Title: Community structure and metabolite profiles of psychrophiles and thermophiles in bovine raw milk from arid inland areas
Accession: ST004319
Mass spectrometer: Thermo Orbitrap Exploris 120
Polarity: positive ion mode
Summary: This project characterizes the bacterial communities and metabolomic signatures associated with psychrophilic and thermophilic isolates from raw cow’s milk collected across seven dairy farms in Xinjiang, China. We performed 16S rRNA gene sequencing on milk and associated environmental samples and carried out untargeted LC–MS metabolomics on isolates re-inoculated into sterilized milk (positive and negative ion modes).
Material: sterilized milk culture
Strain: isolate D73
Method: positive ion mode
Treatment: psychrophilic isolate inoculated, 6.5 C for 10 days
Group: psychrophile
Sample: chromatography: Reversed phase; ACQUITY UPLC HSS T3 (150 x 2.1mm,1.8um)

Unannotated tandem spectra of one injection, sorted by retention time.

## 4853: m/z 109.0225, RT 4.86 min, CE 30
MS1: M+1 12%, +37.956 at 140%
42.034 20
77.001 4
77.999 37
86.007 10
87.004 100
96.010 4

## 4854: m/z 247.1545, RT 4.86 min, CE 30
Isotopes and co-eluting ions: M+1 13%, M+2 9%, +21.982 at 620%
70.899 13
124.087 100

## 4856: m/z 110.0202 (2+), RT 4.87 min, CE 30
77.999 43
87.004 100
87.505 5
88.004 7
89.507 52
98.512 57
99.013 4
99.512 8
110.020 43
113.964 26
131.974 14
154.991 8

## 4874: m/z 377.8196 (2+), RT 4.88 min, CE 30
110.493 12
117.437 13
121.306 12
123.118 16
165.530 15
184.134 47
234.177 100
234.679 17
302.197 29
307.843 14
338.413 14
532.924 13

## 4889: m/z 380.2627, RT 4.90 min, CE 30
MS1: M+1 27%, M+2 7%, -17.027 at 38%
71.927 11
87.078 10
88.981 10
94.106 11
144.090 12
218.154 100
219.160 26

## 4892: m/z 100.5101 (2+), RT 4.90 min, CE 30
59.061 100
60.045 11
70.013 6
75.415 5
79.018 6
83.085 9
83.428 5
90.526 8
124.799 6
134.325 4
177.741 5

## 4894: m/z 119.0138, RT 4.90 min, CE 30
58.065 8
59.073 16
72.081 100
73.085 4

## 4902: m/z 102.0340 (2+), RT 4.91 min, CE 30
56.965 18
58.505 6
59.061 18
60.045 4
61.008 4
67.510 12
70.013 40
79.018 100
81.521 15
85.029 4
88.023 21
90.526 36
99.531 6
102.034 9

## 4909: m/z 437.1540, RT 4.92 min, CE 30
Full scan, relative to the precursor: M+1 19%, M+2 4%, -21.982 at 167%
50.009 17
90.009 20
194.116 38
272.229 15
437.155 100

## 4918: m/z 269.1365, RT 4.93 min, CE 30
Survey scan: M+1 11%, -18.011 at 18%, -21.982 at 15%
53.019 16
56.917 16
158.118 17
269.136 100

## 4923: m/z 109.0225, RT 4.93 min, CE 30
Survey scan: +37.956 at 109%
42.034 22
77.999 38
86.007 9
87.004 100
96.009 4

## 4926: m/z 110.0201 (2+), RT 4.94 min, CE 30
77.999 46
87.004 100
87.505 5
88.004 7
89.507 58
90.008 4
98.512 61
99.013 5
99.512 9
110.020 48
113.964 27
131.974 14
154.990 8

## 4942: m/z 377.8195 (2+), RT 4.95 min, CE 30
82.773 5
84.081 32
102.091 31
114.654 6
123.117 24
219.812 6
234.178 100
234.679 31
284.187 27
302.198 37
366.308 5
424.307 8

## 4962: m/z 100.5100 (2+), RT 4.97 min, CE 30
59.060 100
59.400 4
60.045 11
61.533 5
70.013 6
75.539 5
79.018 16
88.023 6
90.526 10
141.780 5

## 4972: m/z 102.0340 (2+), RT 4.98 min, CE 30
56.965 19
58.505 8
59.061 17
60.045 5
67.510 13
70.013 38
79.018 100
79.520 5
81.521 13
88.023 21
90.526 43
99.532 7
102.034 9

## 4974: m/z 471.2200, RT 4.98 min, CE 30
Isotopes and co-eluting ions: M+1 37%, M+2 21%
66.028 17
132.101 100
299.064 27
366.140 61
366.193 19
367.146 20

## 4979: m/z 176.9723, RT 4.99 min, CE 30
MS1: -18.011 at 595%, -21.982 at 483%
42.361 79
84.457 82
102.848 100
109.746 89
111.188 81
132.044 86
143.534 80

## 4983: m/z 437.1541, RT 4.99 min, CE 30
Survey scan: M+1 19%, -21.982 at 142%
59.492 91
62.023 94
117.419 100
119.983 92
219.746 99

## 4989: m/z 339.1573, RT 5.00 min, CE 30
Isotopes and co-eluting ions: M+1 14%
57.070 55
69.070 34
81.070 42
83.085 35
97.101 29
109.967 26
202.110 25
262.710 25
339.157 100

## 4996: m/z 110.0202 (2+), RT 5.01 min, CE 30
77.999 41
87.004 100
87.505 6
88.004 8
89.507 53
98.512 62
99.014 5
99.512 11
110.020 48
113.964 27
131.974 14
154.990 9

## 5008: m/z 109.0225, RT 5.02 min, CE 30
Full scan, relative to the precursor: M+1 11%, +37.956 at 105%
42.034 20
77.999 38
86.006 11
87.004 100

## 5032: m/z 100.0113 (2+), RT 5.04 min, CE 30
59.061 100
60.044 9
66.380 7
113.011 7
122.316 7
158.203 7

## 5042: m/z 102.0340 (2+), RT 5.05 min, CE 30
56.965 22
58.505 6
59.061 19
67.510 12
70.013 34
79.018 100
81.521 12
88.023 27
90.526 38
99.531 6
102.034 12

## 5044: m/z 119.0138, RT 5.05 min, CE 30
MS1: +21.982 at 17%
58.065 8
59.073 15
72.081 100
73.084 5

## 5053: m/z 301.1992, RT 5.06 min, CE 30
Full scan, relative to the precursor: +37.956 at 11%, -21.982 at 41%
54.944 8
102.092 10
246.861 7
261.243 7
301.200 100

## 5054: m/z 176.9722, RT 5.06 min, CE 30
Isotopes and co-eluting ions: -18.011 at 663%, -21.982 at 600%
41.035 98
42.311 100
43.838 96
57.498 94

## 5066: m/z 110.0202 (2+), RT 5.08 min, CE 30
77.999 43
87.004 100
87.505 5
88.004 10
89.507 55
90.008 4
98.512 62
99.014 5
99.512 11
110.020 48
113.964 27
131.974 13
154.990 9

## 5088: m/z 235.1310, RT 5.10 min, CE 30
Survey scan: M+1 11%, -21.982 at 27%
70.021 6
86.097 100
235.131 34

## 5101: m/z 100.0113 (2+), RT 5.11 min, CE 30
55.054 5
59.060 100
60.045 12
83.086 5

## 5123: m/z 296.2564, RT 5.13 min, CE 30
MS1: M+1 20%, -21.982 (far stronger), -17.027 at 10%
149.173 14
296.257 100
